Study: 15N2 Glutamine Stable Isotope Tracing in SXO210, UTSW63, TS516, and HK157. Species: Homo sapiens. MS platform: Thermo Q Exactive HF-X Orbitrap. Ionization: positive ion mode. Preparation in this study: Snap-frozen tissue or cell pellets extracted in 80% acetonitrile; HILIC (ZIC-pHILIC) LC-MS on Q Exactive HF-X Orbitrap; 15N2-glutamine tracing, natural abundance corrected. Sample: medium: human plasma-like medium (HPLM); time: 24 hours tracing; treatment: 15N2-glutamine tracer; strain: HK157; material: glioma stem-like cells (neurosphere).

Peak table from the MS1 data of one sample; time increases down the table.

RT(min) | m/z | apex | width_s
5.78 | 274.909 | 2.5e4 | 8
5.78 | 118.064 | 2.4e4 | 26
5.80 | 329.005 | 2.8e4 | 7
5.82 | 269.896 | 5.1e4 | 7
5.82 | 391.834 | 2.9e4 | 6
5.82 | 110.060 | 2.0e4 | 23
5.84 | 285.870 | 4.9e4 | 7
5.84 | 164.091 | 3.9e4 | 8
5.84 | 179.907 | 3.1e4 | 15
5.84 | 345.883 | 2.5e4 | 15
5.84 | 301.844 | 2.2e4 | 6
5.84 | 115.086 | 2.2e4 | 19
5.86 | 370.847 | 3.2e4 | 12
5.88 | 87.093 | 1.0e5 | 9
5.88 | 306.894 | 2.2e4 | 11
5.90 | 248.910 | 8.8e4 | 11
5.90 | 495.796 | 7.0e4 | 6
5.90 | 266.876 | 5.1e4 | 7
5.90 | 349.861 | 4.8e4 | 8
5.90 | 264.884 | 3.9e4 | 12
5.90 | 330.855 | 3.8e4 | 11
5.90 | 335.027 | 3.8e4 | 13
5.90 | 148.993 | 3.5e4 | 8
5.90 | 225.029 | 3.5e4 | 11
5.90 | 404.030 | 3.3e4 | 7
5.90 | 367.827 | 2.8e4 | 5
5.90 | 365.835 | 2.2e4 | 7
5.92 | 293.895 | 2.6e5 | 7
5.92 | 309.868 | 2.3e5 | 7
5.92 | 224.891 | 1.7e5 | 8
5.92 | 192.944 | 1.6e5 | 7
5.92 | 394.846 | 1.4e5 | 5
5.92 | 104.107 | 1.4e5 | 39
5.92 | 378.872 | 1.3e5 | 7
5.92 | 248.148 | 9.7e4 | 8
5.92 | 277.921 | 9.6e4 | 7
5.92 | 410.819 | 9.1e4 | 5
5.92 | 479.823 | 8.9e4 | 5
5.92 | 325.842 | 8.0e4 | 7
5.92 | 463.849 | 5.4e4 | 6
5.92 | 240.865 | 5.4e4 | 7
5.92 | 564.801 | 4.9e4 | 5
5.92 | 362.898 | 4.8e4 | 6
5.92 | 420.004 | 4.7e4 | 8
5.92 | 139.097 | 3.9e4 | 15
5.92 | 580.774 | 3.8e4 | 5
5.92 | 596.747 | 3.5e4 | 4
5.92 | 426.793 | 2.8e4 | 5
5.92 | 168.025 | 2.7e4 | 11
5.92 | 511.771 | 2.7e4 | 5
5.92 | 351.853 | 2.5e4 | 6
5.92 | 282.850 | 2.4e4 | 9
5.92 | 497.795 | 2.4e4 | 5
5.92 | 226.889 | 2.2e4 | 9
5.94 | 141.912 | 6.6e4 | 11
5.94 | 184.002 | 6.5e4 | 11
5.94 | 163.933 | 5.9e4 | 14
5.94 | 125.938 | 5.2e4 | 6
5.94 | 333.887 | 4.0e4 | 8
5.94 | 311.867 | 3.3e4 | 5
5.94 | 434.838 | 2.7e4 | 6
5.94 | 290.920 | 2.6e4 | 9
5.94 | 210.916 | 2.1e4 | 6
5.96 | 319.053 | 6.1e4 | 9
5.96 | 314.881 | 3.8e4 | 12
5.96 | 232.936 | 3.6e4 | 9
5.96 | 354.873 | 3.3e4 | 6
5.96 | 128.081 | 2.2e4 | 19
5.96 | 280.858 | 2.2e4 | 8
5.96 | 160.096 | 2.0e4 | 8
5.98 | 239.094 | 1.1e5 | 144
5.98 | 205.943 | 5.2e4 | 18
5.98 | 189.969 | 4.5e4 | 15
5.98 | 127.050 | 3.6e4 | 6
5.98 | 311.907 | 3.4e4 | 8
5.98 | 163.053 | 2.2e4 | 11
5.98 | 118.094 | 2.1e4 | 7
5.98 | 115.050 | 2.0e4 | 18
6.00 | 351.842 | 4.9e4 | 9
6.00 | 245.935 | 4.0e4 | 15
6.00 | 229.962 | 2.0e4 | 20
6.02 | 335.868 | 3.7e4 | 7
6.02 | 327.881 | 3.0e4 | 6
6.04 | 220.970 | 2.2e4 | 15
6.06 | 128.956 | 2.0e4 | 5
6.08 | 186.995 | 8.3e4 | 33
6.08 | 266.074 | 3.2e4 | 7
6.08 | 244.092 | 2.2e4 | 8
6.08 | 282.047 | 2.1e4 | 6
6.10 | 176.875 | 2.2e5 | 41
6.10 | 174.038 | 3.5e4 | 8
6.10 | 308.932 | 2.6e4 | 26
6.12 | 162.899 | 1.7e5 | 34
6.12 | 146.925 | 1.3e5 | 30
6.12 | 152.056 | 7.5e4 | 7
6.12 | 252.170 | 5.4e4 | 50
6.12 | 118.065 | 4.9e4 | 20
6.12 | 242.961 | 4.0e4 | 9
6.12 | 144.080 | 2.8e4 | 9
6.12 | 200.175 | 2.7e4 | 12
6.12 | 372.886 | 2.2e4 | 9
6.14 | 146.060 | 4.2e4 | 9
6.14 | 190.012 | 4.1e4 | 6
6.14 | 82.945 | 3.3e4 | 26
6.14 | 159.091 | 2.5e4 | 7
6.15 | 265.034 | 8.7e4 | 9
6.15 | 249.060 | 7.9e4 | 12
6.15 | 150.976 | 7.6e4 | 7
6.15 | 223.128 | 4.5e4 | 13
6.15 | 216.993 | 3.3e4 | 6
6.15 | 277.013 | 2.5e4 | 8
6.15 | 308.965 | 2.2e4 | 5
6.17 | 135.002 | 2.3e5 | 7
6.17 | 133.031 | 7.9e4 | 8
6.17 | 172.958 | 3.6e4 | 8
6.17 | 292.991 | 3.5e4 | 4
6.17 | 296.932 | 2.6e4 | 6
6.17 | 109.101 | 2.4e4 | 32
6.19 | 114.055 | 7.2e4 | 9
6.19 | 322.831 | 6.1e4 | 28
6.19 | 360.956 | 3.1e4 | 12
6.19 | 194.022 | 2.8e4 | 11
6.19 | 97.991 | 2.1e4 | 28
6.21 | 322.909 | 3.4e4 | 22
6.21 | 217.049 | 2.3e4 | 16
6.21 | 190.071 | 2.1e4 | 36
6.23 | 111.039 | 2.9e4 | 16
6.23 | 199.001 | 2.7e4 | 15
6.23 | 338.883 | 2.7e4 | 27
6.23 | 149.059 | 2.0e4 | 35
6.25 | 105.042 | 9.8e4 | 49
6.25 | 182.031 | 8.4e4 | 54
6.25 | 388.802 | 5.4e4 | 9
6.25 | 364.841 | 3.5e4 | 16
6.25 | 98.060 | 3.0e4 | 45
6.25 | 206.066 | 3.0e4 | 21
6.25 | 138.938 | 2.8e4 | 32
6.25 | 258.935 | 2.2e4 | 27
6.25 | 252.889 | 2.1e4 | 16
6.25 | 87.100 | 2.0e4 | 11
6.27 | 250.891 | 1.7e5 | 28
6.27 | 266.865 | 1.6e5 | 29
6.27 | 118.125 | 1.6e5 | 7
6.27 | 156.113 | 8.3e4 | 70
6.27 | 372.829 | 6.1e4 | 19
6.27 | 118.127 | 5.8e4 | 9
6.27 | 206.027 | 5.3e4 | 22
6.27 | 118.130 | 4.9e4 | 9
6.27 | 356.855 | 4.7e4 | 11
6.27 | 332.894 | 4.0e4 | 14
6.27 | 118.114 | 3.7e4 | 14
6.27 | 130.050 | 3.2e4 | 26
6.27 | 335.105 | 2.9e4 | 8
6.27 | 340.881 | 2.8e4 | 21
6.27 | 81.988 | 2.7e4 | 21
6.27 | 276.879 | 2.7e4 | 27
6.27 | 126.970 | 2.6e4 | 47
6.27 | 131.117 | 2.5e4 | 18
6.29 | 118.146 | 1.7e5 | 13
6.29 | 118.125 | 1.6e5 | 7
6.29 | 306.857 | 7.9e4 | 27
6.29 | 290.883 | 7.5e4 | 29
6.29 | 118.130 | 6.0e4 | 7
6.29 | 162.129 | 5.4e4 | 11
6.29 | 112.099 | 4.7e4 | 7
6.29 | 318.947 | 4.5e4 | 13
6.29 | 144.065 | 3.5e4 | 16
6.29 | 116.107 | 3.3e4 | 11
6.29 | 185.164 | 3.2e4 | 14
6.29 | 294.928 | 3.1e4 | 46
6.29 | 320.872 | 2.9e4 | 19
6.29 | 133.133 | 2.9e4 | 8
6.31 | 234.917 | 6.9e4 | 33
6.31 | 216.867 | 3.7e4 | 27
6.31 | 372.100 | 2.8e4 | 47
6.31 | 144.895 | 2.6e4 | 27
6.31 | 126.055 | 2.3e4 | 26
6.33 | 282.838 | 7.6e4 | 27
6.33 | 96.927 | 5.9e4 | 22
6.33 | 268.863 | 2.8e4 | 27
6.33 | 324.823 | 2.6e4 | 26
6.35 | 200.893 | 1.5e5 | 29
6.35 | 142.035 | 5.4e4 | 26
6.35 | 282.896 | 4.0e4 | 15
6.35 | 274.909 | 3.8e4 | 27
6.35 | 264.975 | 2.3e4 | 11
6.35 | 107.085 | 2.0e4 | 47
6.37 | 260.905 | 5.2e4 | 16
6.37 | 242.961 | 4.0e4 | 16
6.37 | 375.097 | 3.9e4 | 7
6.37 | 244.932 | 3.7e4 | 19
6.37 | 302.915 | 3.3e4 | 14
6.37 | 144.931 | 3.3e4 | 9
6.37 | 322.076 | 2.9e4 | 15
6.37 | 384.918 | 2.8e4 | 11
6.37 | 144.959 | 2.7e4 | 28
6.37 | 204.044 | 2.3e4 | 28
6.37 | 308.849 | 2.2e4 | 23
6.37 | 195.031 | 2.1e4 | 19
6.39 | 353.115 | 1.7e5 | 9
6.39 | 202.969 | 6.8e4 | 37
6.39 | 344.983 | 4.5e4 | 11
6.39 | 316.079 | 4.3e4 | 25
6.39 | 360.956 | 3.9e4 | 14
6.39 | 250.948 | 3.9e4 | 18
6.39 | 397.079 | 3.6e4 | 8
6.39 | 334.921 | 2.3e4 | 26
6.39 | 145.931 | 2.3e4 | 9
6.39 | 400.891 | 2.3e4 | 11
6.41 | 136.940 | 2.0e5 | 56
6.41 | 120.966 | 2.0e5 | 66
6.41 | 184.919 | 1.6e5 | 29
6.41 | 168.945 | 8.8e4 | 33
6.41 | 309.125 | 4.0e4 | 8
6.41 | 391.071 | 3.4e4 | 7
6.41 | 146.018 | 3.3e4 | 28
6.41 | 218.942 | 3.0e4 | 18
6.41 | 412.821 | 2.8e4 | 22
6.41 | 184.064 | 2.4e4 | 30
6.41 | 197.967 | 2.3e4 | 12
6.43 | 112.978 | 6.4e4 | 22
6.45 | 187.126 | 4.2e4 | 10
6.45 | 80.954 | 3.7e4 | 9
6.47 | 116.093 | 2.1e5 | 3
6.47 | 162.013 | 7.5e4 | 6
6.47 | 73.076 | 7.1e4 | 19
6.47 | 177.987 | 4.3e4 | 6
6.47 | 130.086 | 3.5e4 | 29
6.49 | 214.038 | 8.8e4 | 7
6.49 | 242.037 | 5.7e4 | 9
6.49 | 115.094 | 4.3e4 | 19
6.49 | 321.964 | 4.2e4 | 8
6.51 | 114.073 | 1.6e5 | 126
6.51 | 297.079 | 8.0e4 | 7
6.51 | 322.053 | 6.8e4 | 6
6.51 | 73.078 | 6.6e4 | 7
6.51 | 302.045 | 5.5e4 | 5
6.51 | 199.999 | 4.8e4 | 11
6.51 | 157.097 | 3.8e4 | 9
6.51 | 114.892 | 3.8e4 | 19
6.51 | 190.107 | 3.2e4 | 29
6.51 | 282.029 | 2.8e4 | 6
6.51 | 152.056 | 2.5e4 | 12
6.51 | 341.018 | 2.3e4 | 9
6.52 | 216.000 | 1.7e5 | 7
6.52 | 90.091 | 1.4e5 | 67
6.52 | 200.026 | 1.4e5 | 7
6.52 | 71.063 | 1.3e5 | 6
6.52 | 191.982 | 1.2e5 | 7
6.52 | 71.068 | 1.0e5 | 7
6.52 | 161.031 | 9.9e4 | 8
6.52 | 255.064 | 8.2e4 | 6
6.52 | 70.066 | 8.2e4 | 8
6.52 | 222.083 | 6.7e4 | 6
6.52 | 277.046 | 6.5e4 | 9
6.52 | 131.129 | 6.0e4 | 9
6.52 | 387.936 | 4.2e4 | 7
6.52 | 258.011 | 3.7e4 | 8
6.52 | 261.069 | 3.6e4 | 9
6.52 | 371.121 | 3.3e4 | 8
6.52 | 222.087 | 3.2e4 | 13
6.52 | 179.063 | 2.9e4 | 21
6.52 | 76.076 | 2.9e4 | 26
6.52 | 284.098 | 2.7e4 | 8
6.52 | 223.080 | 2.7e4 | 36
6.52 | 403.180 | 2.0e4 | 20
6.54 | 72.081 | 2.0e5 | 9
6.54 | 74.097 | 1.7e5 | 15
6.54 | 154.026 | 1.2e5 | 6
6.54 | 224.848 | 1.0e5 | 10
6.54 | 188.092 | 7.6e4 | 15
6.54 | 110.071 | 6.0e4 | 7
6.54 | 231.974 | 5.5e4 | 6
6.54 | 313.053 | 4.9e4 | 6
6.54 | 363.975 | 4.8e4 | 8
6.54 | 337.938 | 4.7e4 | 5
6.54 | 88.021 | 4.5e4 | 10
6.54 | 281.972 | 4.4e4 | 9
6.54 | 300.860 | 3.4e4 | 34
6.54 | 306.080 | 3.1e4 | 9
6.54 | 241.154 | 3.1e4 | 8
6.54 | 150.026 | 3.0e4 | 10
6.54 | 77.629 | 2.9e4 | 29
6.54 | 81.988 | 2.3e4 | 21
6.54 | 90.526 | 2.0e4 | 15
6.56 | 106.086 | 5.3e4 | 25
6.56 | 403.910 | 4.2e4 | 9
6.56 | 115.086 | 3.7e4 | 20
6.56 | 113.071 | 3.2e4 | 22
6.56 | 90.074 | 2.8e4 | 33
6.56 | 270.148 | 2.6e4 | 15
6.58 | 118.089 | 3.2e4 | 6
6.60 | 195.995 | 2.8e4 | 6
6.60 | 216.867 | 2.7e4 | 22
6.62 | 125.071 | 3.9e4 | 26
6.62 | 145.097 | 3.0e4 | 15
6.62 | 124.039 | 2.8e4 | 52
6.62 | 73.077 | 2.4e4 | 47
6.62 | 322.076 | 2.3e4 | 8
6.64 | 166.107 | 1.9e5 | 45
6.64 | 206.077 | 6.8e4 | 44
6.64 | 189.073 | 3.8e4 | 9
6.64 | 89.079 | 3.4e4 | 9
6.64 | 139.111 | 3.0e4 | 12
6.64 | 143.081 | 2.5e4 | 13
6.66 | 365.072 | 1.2e5 | 9
6.66 | 336.998 | 7.1e4 | 11
6.66 | 343.078 | 5.0e4 | 8
6.66 | 442.962 | 3.9e4 | 11
6.66 | 131.118 | 3.6e4 | 12
6.66 | 184.064 | 3.3e4 | 8
6.66 | 224.127 | 2.8e4 | 14
6.66 | 463.037 | 2.5e4 | 8
6.66 | 148.097 | 2.5e4 | 8
6.68 | 543.149 | 1.6e5 | 7
6.68 | 321.024 | 1.2e5 | 9
6.68 | 405.006 | 8.6e4 | 9
6.68 | 298.153 | 7.5e4 | 5
6.68 | 251.054 | 6.3e4 | 8
6.68 | 89.034 | 5.7e4 | 27
6.68 | 341.027 | 4.6e4 | 8
6.68 | 225.042 | 4.3e4 | 23
6.68 | 237.115 | 4.3e4 | 50
6.68 | 375.029 | 4.3e4 | 8
6.68 | 357.001 | 4.3e4 | 11
6.68 | 381.036 | 4.2e4 | 7
6.68 | 378.983 | 4.2e4 | 7
6.68 | 269.098 | 3.9e4 | 21
6.68 | 406.002 | 3.4e4 | 8
6.68 | 355.000 | 2.4e4 | 5
6.68 | 521.155 | 2.4e4 | 6
6.70 | 521.167 | 1.8e5 | 7
6.70 | 559.123 | 1.7e5 | 7
6.70 | 477.203 | 1.5e5 | 7
6.70 | 537.141 | 1.1e5 | 6
6.70 | 359.055 | 1.1e5 | 8
6.70 | 318.078 | 1.1e5 | 7
6.70 | 323.061 | 1.0e5 | 8
6.70 | 193.118 | 9.7e4 | 7
6.70 | 302.113 | 8.4e4 | 7
6.70 | 381.045 | 7.9e4 | 9
6.70 | 339.035 | 7.3e4 | 11
6.70 | 368.047 | 5.9e4 | 9
6.70 | 403.027 | 5.7e4 | 7
6.70 | 389.033 | 5.5e4 | 9
6.70 | 129.065 | 5.5e4 | 42
6.70 | 575.097 | 5.1e4 | 5
6.70 | 494.155 | 4.0e4 | 9
6.70 | 252.049 | 3.5e4 | 7
6.70 | 482.954 | 3.4e4 | 7
6.70 | 358.999 | 3.1e4 | 6
6.70 | 487.010 | 2.9e4 | 8
6.70 | 341.016 | 2.9e4 | 13
6.70 | 100.039 | 2.8e4 | 11
6.70 | 399.993 | 2.8e4 | 9
6.70 | 101.107 | 2.8e4 | 15
6.70 | 240.102 | 2.6e4 | 9
6.70 | 581.105 | 2.3e4 | 6
6.70 | 466.981 | 2.3e4 | 7
6.72 | 239.176 | 9.9e4 | 9
6.72 | 239.038 | 9.3e4 | 8
6.72 | 384.020 | 6.7e4 | 11
6.72 | 184.062 | 5.8e4 | 6
6.72 | 420.980 | 4.3e4 | 11
6.72 | 302.101 | 4.1e4 | 6
6.72 | 239.128 | 3.9e4 | 7
6.72 | 314.145 | 3.2e4 | 27
6.72 | 387.053 | 3.0e4 | 9
6.72 | 419.001 | 2.5e4 | 8
6.72 | 324.095 | 2.3e4 | 8
6.72 | 217.049 | 2.2e4 | 22
6.72 | 302.916 | 2.2e4 | 9
6.74 | 136.940 | 1.6e5 | 15
6.74 | 94.045 | 6.5e4 | 22
6.74 | 426.989 | 5.2e4 | 12
6.74 | 199.998 | 4.8e4 | 21
6.74 | 365.059 | 2.9e4 | 7
6.76 | 166.051 | 1.6e5 | 20
6.76 | 278.954 | 1.1e5 | 16
6.76 | 262.977 | 6.7e4 | 21
6.76 | 185.058 | 5.8e4 | 13
6.76 | 302.973 | 4.1e4 | 13
6.76 | 144.065 | 2.9e4 | 26
6.76 | 184.045 | 2.6e4 | 9
6.76 | 373.097 | 2.5e4 | 22
6.76 | 98.060 | 2.5e4 | 20
6.78 | 158.012 | 1.7e5 | 19
6.78 | 222.004 | 1.7e5 | 20
6.78 | 98.975 | 8.5e4 | 19
6.78 | 329.006 | 5.5e4 | 16
6.78 | 448.116 | 4.1e4 | 6
6.78 | 185.021 | 3.6e4 | 36
6.78 | 200.022 | 3.5e4 | 19
6.78 | 388.802 | 3.3e4 | 22
6.78 | 207.017 | 3.0e4 | 22
6.80 | 171.132 | 1.1e5 | 15
6.80 | 154.005 | 1.1e5 | 16
6.80 | 222.054 | 9.8e4 | 18
6.80 | 202.969 | 7.9e4 | 13
6.80 | 224.848 | 7.4e4 | 16
